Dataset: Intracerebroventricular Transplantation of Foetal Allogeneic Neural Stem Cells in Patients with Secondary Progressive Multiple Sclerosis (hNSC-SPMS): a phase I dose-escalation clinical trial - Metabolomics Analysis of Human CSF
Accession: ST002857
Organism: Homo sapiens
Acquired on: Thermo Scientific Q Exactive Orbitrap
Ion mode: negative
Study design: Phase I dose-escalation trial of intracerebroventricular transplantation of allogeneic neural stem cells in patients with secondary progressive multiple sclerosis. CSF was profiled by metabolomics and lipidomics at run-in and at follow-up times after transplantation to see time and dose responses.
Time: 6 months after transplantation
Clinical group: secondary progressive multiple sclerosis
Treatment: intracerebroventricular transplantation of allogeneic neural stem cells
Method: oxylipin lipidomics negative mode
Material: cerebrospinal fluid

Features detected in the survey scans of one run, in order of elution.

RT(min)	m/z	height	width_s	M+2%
2.34	292.9952	2.3e4	2	-
2.34	286.9698	2.9e4	96	-
2.34	200.8582	1.9e4	67	-
2.35	235.9259	6.2e4	71	-
2.35	567.0884	2.7e4	90	-
2.35	230.9134	2.1e4	62	-
2.35	322.0503	2.1e4	2	-
2.36	257.1394	6.5e4	18	-
2.36	331.1915	2.3e4	2	-
2.37	407.2076	1.1e5	2	-
2.38	253.9549	3.5e4	64	-
2.39	245.1394	3.5e4	17	-
2.39	465.2125	2.2e4	3	-
2.40	411.1579	1.7e5	5	28
2.40	221.9827	2.1e4	4	-
2.40	144.9582	1.9e4	38	-
2.41	240.0636	6.3e4	14	-
2.41	257.1757	3.1e4	98	-
2.41	216.9661	2.1e4	61	-
2.41	164.9302	2.0e4	54	-
2.41	428.0926	2.0e4	3	-
2.42	222.6797	1.5e5	1	-
2.42	223.3744	1.2e5	2	-
2.42	365.9035	6.5e4	3	-
2.42	377.9296	3.0e4	3	-
2.42	263.0086	2.2e4	15	-
2.42	410.9519	2.0e4	2	-
2.42	169.0499	1.9e4	51	-
2.42	226.0063	2.1e5	3	-
2.42	291.0158	1.7e5	2	-
2.42	242.0375	1.7e5	2	-
2.42	227.0040	1.5e5	3	-
2.42	343.9618	1.1e5	3	-
2.42	277.0156	9.3e4	3	-
2.42	357.0074	8.9e4	3	-
2.42	331.0088	8.3e4	3	-
2.42	375.9325	8.1e4	3	-
2.42	340.9637	7.8e4	3	-
2.42	583.1384	7.6e4	143	-
2.42	485.9774	7.1e4	2	-
2.42	287.0445	6.9e4	3	-
2.42	235.9442	6.0e4	69	-
2.42	309.0139	5.6e4	3	-
2.42	342.9640	4.3e4	2	-
2.42	447.0640	4.3e4	5	-
2.42	279.0126	4.2e4	3	-
2.42	344.9602	4.0e4	2	-
2.42	283.0861	3.8e4	3	-
2.42	166.9234	3.7e4	96	-
2.42	271.2280	3.2e4	96	-
2.42	459.9989	3.0e4	2	-
2.42	383.9823	2.6e4	3	-
2.42	411.9496	2.4e4	2	-
2.42	352.9861	2.4e4	2	-
2.42	329.9270	2.3e4	2	-
2.42	212.1287	1.9e4	51	-
2.42	269.0340	1.9e4	1	-
2.43	218.9820	2.3e5	143	-
2.43	385.9614	9.7e4	2	-
2.43	227.1285	5.2e4	46	-
2.43	731.1773	4.4e4	148	-
2.43	367.9006	3.7e4	3	-
2.43	333.9328	2.4e4	2	-
2.43	331.0707	2.2e4	2	-
2.43	378.9185	1.9e4	61	-
2.43	300.0254	1.4e5	3	-
2.43	301.0232	1.0e5	3	-
2.43	367.0138	3.1e4	2	-
2.43	236.9119	2.6e4	71	-
2.43	292.9952	2.5e4	2	-
2.43	232.9882	2.2e4	70	-
2.43	139.0155	2.0e4	8	-
2.43	118.0578	1.9e4	79	-
2.44	353.0135	2.4e4	2	-
2.44	403.1973	2.2e4	6	-
2.45	270.0786	1.8e5	2	-
2.45	118.9256	5.8e4	8	-
2.45	327.9740	2.8e4	4	-
2.45	239.4447	1.9e4	5	-
2.46	201.1126	1.7e5	7	-
2.46	185.1175	1.1e5	84	-
2.46	223.0942	3.0e4	7	-
2.47	322.0503	1.9e4	3	-
2.47	282.9948	2.3e4	9	-
2.48	301.0058	1.4e5	3	-
2.48	303.0029	2.3e4	2	-
2.49	285.0896	3.6e4	2	-
2.49	302.0051	2.5e4	3	-
2.50	228.1601	1.3e5	3	-
2.51	159.1017	7.5e4	6	-
2.51	375.0247	2.8e4	8	-
2.51	239.9029	2.7e4	66	-
2.51	236.1403	2.2e4	65	-
2.53	300.0255	9.7e4	4	-
2.53	301.0233	7.6e4	4	-
2.53	353.0137	2.2e4	2	-
2.53	367.0139	2.1e4	2	-
2.54	226.9970	3.3e4	72	-
2.55	187.1332	5.0e4	30	-
2.55	127.0388	2.9e4	6	-
